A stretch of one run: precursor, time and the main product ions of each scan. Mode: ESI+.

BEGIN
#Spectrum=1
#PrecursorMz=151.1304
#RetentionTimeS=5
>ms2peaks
135.1034:999
134.0953:529
136.1062:285
151.1298:281
120.0822:52
134.0606:46
116.0635:41
104.0298:40
117.0713:40
134.9645:40
116.9700:39
112.0171:38
106.0615:37
149.1182:37
END

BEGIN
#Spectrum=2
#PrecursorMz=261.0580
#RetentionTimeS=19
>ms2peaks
261.0569:999
98.9832:551
229.0308:403
97.0267:244
136.9288:237
244.9806:180
231.9337:173
100.9920:169
143.0161:164
171.0580:157
214.9395:157
219.0202:152
176.9304:145
201.0043:140
END

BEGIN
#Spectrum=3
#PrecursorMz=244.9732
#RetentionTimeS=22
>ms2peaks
136.9310:999
154.9408:396
244.9705:345
181.0956:333
118.9211:187
172.9541:182
111.0207:175
147.0787:163
229.0193:160
115.9583:153
152.8960:151
166.1096:151
199.0648:151
208.9382:151
END

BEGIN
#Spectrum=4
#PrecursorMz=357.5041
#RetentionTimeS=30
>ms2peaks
136.9291:999
236.9383:395
105.0322:289
218.9278:279
262.9181:248
249.8820:222
158.9241:217
254.8470:217
154.9432:214
308.8731:214
280.9196:212
228.9762:201
155.0812:199
205.1705:196
END

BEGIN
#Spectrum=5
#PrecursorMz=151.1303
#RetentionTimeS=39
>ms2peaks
135.1029:999
134.0963:335
151.1312:293
136.1073:127
120.0791:74
136.9303:74
121.0829:70
149.1181:51
132.0034:45
133.0085:44
118.9174:43
108.9856:43
112.9859:41
107.0692:39
END

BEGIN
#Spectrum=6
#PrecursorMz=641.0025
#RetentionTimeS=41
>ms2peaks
547.7976:999
357.0935:817
493.7734:731
222.9016:682
283.0418:622
388.8727:622
496.0625:622
584.7177:622
312.8401:548
603.0359:548
594.8629:524
606.7313:524
574.7318:512
590.8505:512
END

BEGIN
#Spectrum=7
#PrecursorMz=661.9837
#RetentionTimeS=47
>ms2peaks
659.9842:999
661.9836:171
528.3425:57
565.8253:55
650.0435:55
398.9130:51
467.8710:51
406.8021:51
474.9272:50
512.8104:43
659.8325:42
511.9905:41
616.7481:40
352.9722:39
END

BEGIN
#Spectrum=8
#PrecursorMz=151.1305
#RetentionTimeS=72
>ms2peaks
135.1033:999
134.0945:371
151.1290:111
136.1050:104
120.0804:69
122.0952:64
100.9910:48
118.0810:44
132.9969:39
90.0427:38
121.0931:37
117.0711:36
111.0101:36
128.0167:36
END

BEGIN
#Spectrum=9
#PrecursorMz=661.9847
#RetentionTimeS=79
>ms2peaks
659.9836:999
661.9841:107
445.1782:65
463.9403:51
289.9232:43
248.9359:43
398.3884:43
540.9388:41
434.7589:38
548.1978:35
420.7888:33
622.0286:33
559.7442:33
END

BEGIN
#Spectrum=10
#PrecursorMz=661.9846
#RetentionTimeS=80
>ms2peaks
659.9822:999
661.9874:131
622.7182:65
621.8693:56
640.9944:51
385.8371:50
318.9310:49
420.9604:49
526.0411:45
287.8702:42
518.7993:40
474.8145:35
442.7880:34
482.8624:34
END

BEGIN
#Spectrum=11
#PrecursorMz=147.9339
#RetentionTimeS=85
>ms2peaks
135.1025:999
134.0953:357
120.0837:111
124.0177:92
146.0583:92
106.0023:81
130.0323:80
132.0017:78
128.0136:74
100.9572:65
END

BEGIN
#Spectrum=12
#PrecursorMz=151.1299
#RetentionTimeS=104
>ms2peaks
135.1028:999
151.1290:208
134.0963:196
136.1078:86
120.0785:78
132.0057:72
104.0074:61
120.0552:51
107.0899:46
118.0617:42
122.9134:42
134.9413:42
136.9298:42
128.9702:41
END

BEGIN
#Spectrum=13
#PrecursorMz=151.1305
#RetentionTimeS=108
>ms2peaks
135.1031:999
134.0965:339
132.0011:185
151.1318:185
136.1073:116
120.0799:101
108.0754:69
106.0655:68
128.0204:67
137.1069:60
133.0843:44
134.9343:42
138.1017:42
110.0081:40
END

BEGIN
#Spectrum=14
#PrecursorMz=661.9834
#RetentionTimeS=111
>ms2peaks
659.9862:999
661.9888:221
528.3902:69
622.0398:63
376.3576:62
436.8823:57
364.7993:56
558.8597:53
398.7900:51
283.1022:50
312.8613:49
643.1462:49
418.4984:48
584.3717:47
END

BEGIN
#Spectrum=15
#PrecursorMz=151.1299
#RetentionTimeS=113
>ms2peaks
135.1039:999
134.0964:270
136.1095:234
151.1298:225
128.0204:68
137.1172:66
119.0846:65
91.0522:63
135.0060:60
139.0901:60
107.0969:59
136.9313:59
149.1132:59
132.0036:57
END

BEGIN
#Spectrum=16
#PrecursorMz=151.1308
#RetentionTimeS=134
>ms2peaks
135.1034:999
134.0945:321
151.1294:242
136.1086:210
110.0124:90
128.9829:76
94.0795:64
132.0010:61
91.0542:60
120.0784:59
118.0661:55
133.9537:55
104.0075:54
122.0987:49
END

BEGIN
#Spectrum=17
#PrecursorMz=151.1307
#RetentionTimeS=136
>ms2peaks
135.1036:999
134.0954:497
151.1312:258
132.0036:73
110.9788:69
99.9896:68
136.1059:66
104.0106:62
105.0676:60
121.0844:59
120.0823:58
116.9270:57
106.0634:52
104.9799:39
END

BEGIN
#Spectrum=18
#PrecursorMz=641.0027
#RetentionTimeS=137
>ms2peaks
641.0036:999
357.8724:633
457.9926:526
223.0918:435
560.8798:389
448.0384:381
487.8477:374
493.9725:374
475.2267:366
484.9464:366
395.0074:359
418.8602:359
455.9930:359
519.0081:359
END

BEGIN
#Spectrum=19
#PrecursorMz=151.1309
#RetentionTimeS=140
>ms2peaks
135.1040:999
134.0965:358
151.1293:305
136.1084:259
132.0010:120
119.0129:104
91.0523:88
117.0518:86
121.0873:85
108.0816:84
100.0354:82
110.9788:82
118.9196:78
120.0801:74
END

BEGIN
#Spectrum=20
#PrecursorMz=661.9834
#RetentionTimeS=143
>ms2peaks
659.9830:999
622.0531:120
661.9781:98
404.9499:95
521.0776:95
651.0132:95
460.9917:93
533.0620:93
410.9109:92
510.8925:90
489.5988:89
380.9467:84
388.2686:83
267.0910:77
END

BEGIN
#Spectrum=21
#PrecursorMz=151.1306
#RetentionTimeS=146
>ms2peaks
135.1036:999
134.0960:421
151.1303:311
120.0798:153
136.1084:102
135.0499:91
119.0694:89
110.9729:84
122.0170:75
112.9901:72
143.0351:72
146.9919:72
124.0100:70
136.9321:68
END

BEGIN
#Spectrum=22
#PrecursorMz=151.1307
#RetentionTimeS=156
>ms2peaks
135.1032:999
134.0950:412
151.1287:248
136.1068:161
120.0784:86
132.0051:71
118.9240:67
110.0040:65
117.0518:60
125.1009:59
122.0258:58
110.9704:57
116.9302:52
119.0694:52
END

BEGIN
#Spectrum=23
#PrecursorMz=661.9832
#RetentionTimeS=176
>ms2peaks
659.9842:999
641.9809:206
661.9766:125
355.0057:115
641.0157:115
531.2029:101
517.9886:96
642.9393:96
602.0200:95
464.9272:90
254.0271:88
294.0659:88
388.7866:88
385.0559:85
END

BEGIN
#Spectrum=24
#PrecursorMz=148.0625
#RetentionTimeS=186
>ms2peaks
135.1038:999
124.0155:194
134.0965:190
120.0792:156
107.0496:145
132.0043:95
128.8708:91
112.0170:87
121.0298:85
126.9531:85
130.9672:78
122.0655:74
132.0761:73
136.9323:73
END

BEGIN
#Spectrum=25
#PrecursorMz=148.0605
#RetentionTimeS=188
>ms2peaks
135.1036:999
134.0958:599
120.0763:148
109.0272:131
128.9838:113
135.0246:105
124.0147:94
132.0035:87
103.0527:83
117.0648:83
120.9641:82
146.0573:77
138.9776:75
106.0010:72
END

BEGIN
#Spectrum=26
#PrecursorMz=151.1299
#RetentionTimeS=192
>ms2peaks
135.1037:999
134.0945:440
151.1309:275
118.9218:143
120.0791:142
136.1079:137
105.0676:118
106.0634:103
128.0024:93
132.0024:88
134.9413:77
136.9288:76
128.9792:70
141.0452:67
END

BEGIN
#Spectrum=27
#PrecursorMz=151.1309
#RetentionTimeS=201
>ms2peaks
135.1028:999
151.1298:330
134.0958:323
120.0809:124
106.0634:66
136.1119:64
124.0102:60
119.0694:58
131.9983:47
73.9627:46
110.0060:46
128.9863:46
107.0660:41
90.9744:40
END

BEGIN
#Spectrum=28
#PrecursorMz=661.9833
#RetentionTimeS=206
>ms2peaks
659.9816:999
576.7809:165
410.1491:163
585.3634:121
539.9956:117
659.2454:117
456.9926:113
588.6757:111
660.2725:111
544.3980:107
577.2781:107
501.9713:105
325.1707:103
345.9744:103
END

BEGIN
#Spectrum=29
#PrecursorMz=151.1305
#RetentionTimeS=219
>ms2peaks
135.1033:999
134.0952:358
136.1062:157
120.0813:154
151.1306:124
132.0040:74
110.9788:67
121.0815:54
91.0599:53
119.0716:50
129.0244:50
133.0063:44
118.0595:43
133.9257:41
END

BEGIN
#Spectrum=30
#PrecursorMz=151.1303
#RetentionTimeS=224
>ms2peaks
135.1038:999
151.1286:335
134.0957:314
136.1071:173
120.0804:90
130.0641:79
106.0616:65
132.0051:61
132.0760:59
122.0952:54
136.9299:53
140.0024:53
125.0207:51
111.0082:50
END

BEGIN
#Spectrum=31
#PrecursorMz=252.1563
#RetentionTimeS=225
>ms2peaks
252.1573:999
229.9329:161
196.0467:153
151.9481:148
232.9060:144
105.0676:140
210.1176:140
207.1624:136
211.9818:131
168.0752:125
192.1897:125
193.9984:125
221.9933:123
229.0013:119
END

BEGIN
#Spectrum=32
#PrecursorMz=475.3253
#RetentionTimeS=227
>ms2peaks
475.3227:999
436.0963:107
220.0376:105
313.2099:91
233.1064:89
204.9968:88
400.8314:86
429.1339:85
473.3976:85
118.9217:83
453.0551:83
168.9872:82
267.1068:82
436.0215:82
END

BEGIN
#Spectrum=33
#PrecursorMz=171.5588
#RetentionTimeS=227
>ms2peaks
160.0514:999
169.0574:496
132.0010:395
129.0527:334
138.0570:208
151.0496:152
159.0404:142
140.0330:113
128.0452:112
165.9764:108
161.0824:105
117.9298:103
154.9434:98
169.1295:98
END

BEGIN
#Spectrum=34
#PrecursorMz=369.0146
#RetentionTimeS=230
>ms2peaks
349.0067:999
247.9304:894
200.9537:639
269.1312:596
339.9888:526
334.2919:517
212.9776:508
335.0893:508
334.9035:500
329.9902:491
135.1194:482
211.9565:464
166.9419:456
297.9832:456
END

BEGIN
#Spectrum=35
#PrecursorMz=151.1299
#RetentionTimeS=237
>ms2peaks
135.1033:999
134.0963:586
136.1060:348
151.1308:329
120.0784:252
132.0011:137
149.1182:126
136.9975:105
122.1006:95
110.0124:88
102.9224:85
112.0044:83
118.9218:80
118.9652:79
END

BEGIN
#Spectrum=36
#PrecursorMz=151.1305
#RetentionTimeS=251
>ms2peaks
135.1039:999
134.0959:604
151.1294:181
136.1079:157
120.0817:97
121.0824:75
108.0837:68
136.9307:58
139.0668:53
132.0002:52
133.0063:51
122.0984:49
111.0103:48
149.1230:48
END

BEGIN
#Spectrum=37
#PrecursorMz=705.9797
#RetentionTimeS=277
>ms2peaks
644.0110:999
705.9808:190
645.0114:179
622.0188:157
554.0762:139
575.3815:128
478.0122:124
468.9223:120
418.9747:114
646.0217:114
534.3683:100
535.9659:100
602.0275:98
566.0154:94
END

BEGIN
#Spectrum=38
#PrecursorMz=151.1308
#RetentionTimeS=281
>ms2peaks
135.1037:999
134.0952:317
136.1075:147
151.1293:144
120.0799:61
132.0063:60
117.0562:47
106.0644:39
121.0408:32
121.0867:31
END

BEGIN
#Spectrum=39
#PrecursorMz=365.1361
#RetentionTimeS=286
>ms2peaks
365.1319:999
319.0879:139
318.9208:131
300.8553:124
287.0103:122
160.9235:118
300.1310:115
359.2446:115
257.1355:111
333.2558:111
340.1137:107
275.0106:105
340.9842:104
317.1001:102
END

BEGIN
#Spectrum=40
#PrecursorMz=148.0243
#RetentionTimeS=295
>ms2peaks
135.1024:999
134.0960:370
132.0029:130
129.0697:74
124.0125:68
120.0791:66
97.9918:63
91.0523:60
89.9391:57
138.0945:56
106.0029:52
119.0695:50
121.0911:49
107.0702:41
END

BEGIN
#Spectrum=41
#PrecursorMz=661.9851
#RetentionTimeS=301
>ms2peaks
659.9806:999
661.9787:203
505.8939:174
290.9278:158
403.9976:130
412.8176:130
489.9119:119
581.9353:119
596.3107:119
438.9231:114
546.1361:114
577.7851:114
534.9342:112
645.8900:112
END

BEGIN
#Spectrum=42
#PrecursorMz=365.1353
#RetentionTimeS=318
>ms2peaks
365.1325:999
255.9593:162
320.9855:151
326.8850:151
247.9106:147
345.9191:136
180.9398:134
219.0117:129
230.0991:129
302.9091:129
254.0397:127
267.0718:127
296.0352:127
261.1112:120
END

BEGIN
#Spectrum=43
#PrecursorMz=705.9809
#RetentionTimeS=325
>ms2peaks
644.0048:999
645.0130:274
623.0964:141
328.9680:96
445.9854:93
404.0296:91
476.9597:91
645.5158:91
552.9196:83
618.0296:83
649.4304:83
184.0774:82
415.9615:80
482.9373:80
END

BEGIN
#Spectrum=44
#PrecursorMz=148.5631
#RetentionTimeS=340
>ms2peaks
135.1032:999
134.0953:277
120.0806:182
136.1067:158
124.0133:105
121.0845:82
122.1138:57
122.0962:56
119.0759:55
102.9446:53
105.9999:53
131.9983:52
139.0644:52
125.0118:46
END

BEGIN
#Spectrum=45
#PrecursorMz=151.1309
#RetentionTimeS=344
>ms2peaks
135.1041:999
134.0960:228
136.1073:209
151.1304:145
120.0795:89
107.0702:40
105.0676:38
125.1053:34
96.0764:32
116.9894:31
122.0962:31
148.0556:31
END

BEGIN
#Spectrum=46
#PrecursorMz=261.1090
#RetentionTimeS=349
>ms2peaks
261.1118:999
198.9052:120
236.9388:120
196.9899:114
229.1040:110
134.9437:104
172.9584:104
238.9404:104
218.9234:102
183.9611:100
112.9839:96
101.9516:94
154.9634:94
201.1048:92
END

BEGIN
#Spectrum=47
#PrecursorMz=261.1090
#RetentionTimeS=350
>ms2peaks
261.1105:999
177.9486:128
209.9390:122
114.9684:119
191.0384:115
254.9065:115
184.9724:111
249.7409:111
219.1148:109
229.0347:109
136.9160:103
180.9372:103
259.0540:103
100.9893:100
END

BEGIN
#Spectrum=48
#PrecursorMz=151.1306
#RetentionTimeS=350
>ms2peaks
135.1037:999
134.0957:198
136.1082:194
151.1285:185
120.0789:142
148.1114:64
93.0727:40
137.1140:40
132.0029:40
132.9513:38
107.0785:35
104.0563:34
109.9769:32
91.0657:32
END

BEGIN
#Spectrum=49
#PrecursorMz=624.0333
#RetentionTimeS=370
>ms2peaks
622.0286:999
540.0053:117
558.0144:80
477.9882:58
475.9926:49
413.9750:43
393.9715:41
331.9503:38
624.0330:37
END

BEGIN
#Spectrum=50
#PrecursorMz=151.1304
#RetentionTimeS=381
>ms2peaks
135.1042:999
134.0952:381
151.1303:298
120.0795:208
136.1060:161
132.0045:73
107.0716:69
148.1041:54
133.0901:52
121.0849:45
106.0717:39
149.1133:37
136.9323:36
122.0699:34
END

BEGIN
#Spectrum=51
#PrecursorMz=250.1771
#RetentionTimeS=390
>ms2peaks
250.1753:999
126.0510:137
146.9993:137
221.0931:133
218.1143:129
120.0902:127
162.9710:127
204.0549:123
158.9327:117
226.9522:117
162.0895:115
134.9854:106
116.9744:102
166.9432:102
END

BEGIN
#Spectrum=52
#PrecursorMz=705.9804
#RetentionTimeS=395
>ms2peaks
644.0123:999
664.1915:195
644.9940:168
267.1338:110
530.8000:104
382.1718:102
224.9808:99
373.1796:99
618.1736:99
519.1404:94
640.3892:89
619.1917:88
430.8802:86
602.0151:86
END

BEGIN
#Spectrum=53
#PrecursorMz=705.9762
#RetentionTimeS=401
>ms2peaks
644.0082:999
646.0220:182
622.0212:146
443.3837:132
644.9962:132
705.9659:129
635.5082:125
269.1281:123
452.0754:119
428.3844:115
571.9355:115
352.1284:114
544.8026:114
704.2988:114
END

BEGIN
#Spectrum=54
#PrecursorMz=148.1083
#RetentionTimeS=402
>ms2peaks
135.1030:999
134.0964:256
120.0804:102
132.0000:81
106.0018:76
108.0797:66
123.9694:54
107.0695:52
119.0739:48
110.9769:47
134.0114:41
136.1092:37
142.9973:34
124.0129:33
END

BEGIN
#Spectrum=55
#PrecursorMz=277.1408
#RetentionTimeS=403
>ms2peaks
277.1395:999
230.9545:248
201.0441:213
132.9744:126
233.1494:124
201.1430:122
253.0797:122
229.1976:118
234.1488:118
263.1608:118
213.9215:117
152.9510:109
241.9371:109
217.9117:107
END

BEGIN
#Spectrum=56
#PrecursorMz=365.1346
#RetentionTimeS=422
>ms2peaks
365.1369:999
331.0400:238
211.1781:192
354.0732:192
200.1028:189
235.1808:161
174.8851:159
218.8912:156
300.9203:156
235.0831:145
243.1396:142
254.0971:142
192.8888:137
217.0371:134
END

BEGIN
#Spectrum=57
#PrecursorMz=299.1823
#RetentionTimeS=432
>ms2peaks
299.1830:999
186.9211:97
160.1394:90
224.9481:89
239.2391:87
168.8893:86
174.9404:84
251.0134:83
257.2437:82
297.0259:82
252.1814:77
241.1484:76
182.0017:73
133.0318:70
END

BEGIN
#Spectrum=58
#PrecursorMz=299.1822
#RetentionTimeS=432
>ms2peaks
299.1818:999
257.2487:142
285.2802:61
273.9722:59
229.0711:58
239.9044:58
297.2043:55
202.9564:53
158.9303:52
297.2386:50
212.9169:49
297.2798:47
265.1955:45
275.1429:45
END

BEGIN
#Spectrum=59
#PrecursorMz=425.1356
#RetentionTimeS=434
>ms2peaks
425.1371:999
368.9856:105
280.9536:96
358.9168:93
360.0979:91
297.8908:90
224.8794:88
403.7341:88
379.9586:87
323.2110:84
278.1684:82
204.9601:80
389.9064:80
391.9684:79
END

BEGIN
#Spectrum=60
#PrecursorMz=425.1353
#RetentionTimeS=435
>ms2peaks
425.1347:999
331.2029:153
315.2213:129
382.4521:123
342.9976:108
235.9443:101
230.9544:95
389.1954:95
279.1019:94
340.8080:94
313.1999:87
293.2274:86
338.9442:83
334.9476:80
END

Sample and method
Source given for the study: mixed oral bacterial isolates
MS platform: maXis
Preparation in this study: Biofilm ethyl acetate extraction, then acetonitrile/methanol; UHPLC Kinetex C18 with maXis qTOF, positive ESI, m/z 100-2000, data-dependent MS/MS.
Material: biofilm extract
Title: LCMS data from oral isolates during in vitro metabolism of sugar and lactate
